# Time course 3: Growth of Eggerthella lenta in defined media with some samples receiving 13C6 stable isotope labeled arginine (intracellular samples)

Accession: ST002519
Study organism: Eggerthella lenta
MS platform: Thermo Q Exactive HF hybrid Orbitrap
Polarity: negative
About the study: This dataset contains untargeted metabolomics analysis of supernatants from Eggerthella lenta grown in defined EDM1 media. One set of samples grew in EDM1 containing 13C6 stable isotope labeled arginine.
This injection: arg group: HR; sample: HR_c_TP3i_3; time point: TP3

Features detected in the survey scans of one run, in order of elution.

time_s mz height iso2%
384 394.891 1.5e4 -
384 190.882 1.2e4 -
384 116.997 1.2e4 -
385 91.020 3.5e4 -
385 187.816 3.0e4 -
386 187.910 4.5e4 -
386 472.834 2.3e4 -
386 113.008 1.9e4 -
386 146.998 1.4e4 -
386 214.937 1.3e4 -
386 190.978 1.2e4 -
387 102.957 4.9e4 -
387 145.992 1.2e4 -
387 208.935 1.2e4 -
387 162.802 3.3e4 -
387 385.874 2.6e4 -
387 112.988 1.5e4 -
387 214.824 1.4e4 -
387 190.879 1.2e4 -
387 158.046 1.2e4 -
388 182.897 7.1e4 -
388 140.986 5.2e4 -
390 181.947 1.2e4 -
390 130.051 1.1e5 -
390 170.884 3.3e4 -
390 330.047 2.8e4 -
390 100.905 1.1e4 -
391 132.896 1.5e4 -
391 164.957 1.4e4 -
392 168.887 1.0e5 -
392 136.910 1.0e5 -
392 212.885 8.6e4 -
392 122.894 4.3e4 -
392 173.004 3.3e4 -
392 245.895 2.6e4 -
393 258.916 9.1e4 -
393 335.891 8.2e4 -
393 376.813 4.7e4 -
393 98.907 3.5e4 -
393 398.795 3.1e4 -
393 187.851 3.1e4 -
393 189.809 3.0e4 -
393 138.907 2.9e4 -
393 330.807 2.9e4 -
393 378.811 2.0e4 -
393 289.886 1.8e4 -
393 212.017 1.6e4 -
393 272.883 1.4e4 -
393 100.905 1.4e4 -
393 381.915 1.2e4 -
393 243.899 5.9e4 -
393 138.860 5.1e4 -
393 248.887 3.2e4 -
393 122.976 2.3e4 -
393 331.933 2.3e4 -
393 196.894 1.8e4 -
393 104.954 1.8e4 -
393 323.901 1.7e4 -
393 260.917 1.4e4 -
393 190.888 1.3e4 -
393 403.879 1.3e4 -
393 125.899 1.3e4 -
394 339.839 4.7e4 -
394 174.865 3.0e4 -
394 316.875 2.2e4 -
394 91.007 2.1e4 -
394 194.906 2.0e4 -
394 142.982 1.7e4 -
394 281.950 1.3e4 -
395 128.878 9.5e4 -
395 321.904 3.6e4 -
395 327.859 3.0e4 -
395 92.920 2.9e4 -
395 189.905 2.7e4 -
395 91.008 1.6e4 -
395 130.875 1.4e4 -
395 169.834 8.0e4 -
395 269.845 6.0e4 -
395 357.881 5.3e4 -
395 177.903 3.2e4 -
395 112.999 2.7e4 -
395 279.857 2.3e4 -
396 119.947 8.3e4 -
397 221.903 1.3e5 -
397 152.884 6.7e4 -
397 183.835 6.2e4 -
397 116.004 4.1e4 -
397 163.840 1.5e5 -
397 159.845 9.3e4 -
397 132.946 9.2e4 -
397 168.832 8.9e4 -
397 96.922 6.8e4 -
397 319.828 6.1e4 -
397 160.806 5.8e4 -
397 165.837 5.5e4 -
397 108.902 5.3e4 -
397 177.845 4.2e4 -
397 254.826 3.6e4 -
398 283.817 1.5e5 -
398 301.863 1.4e5 -
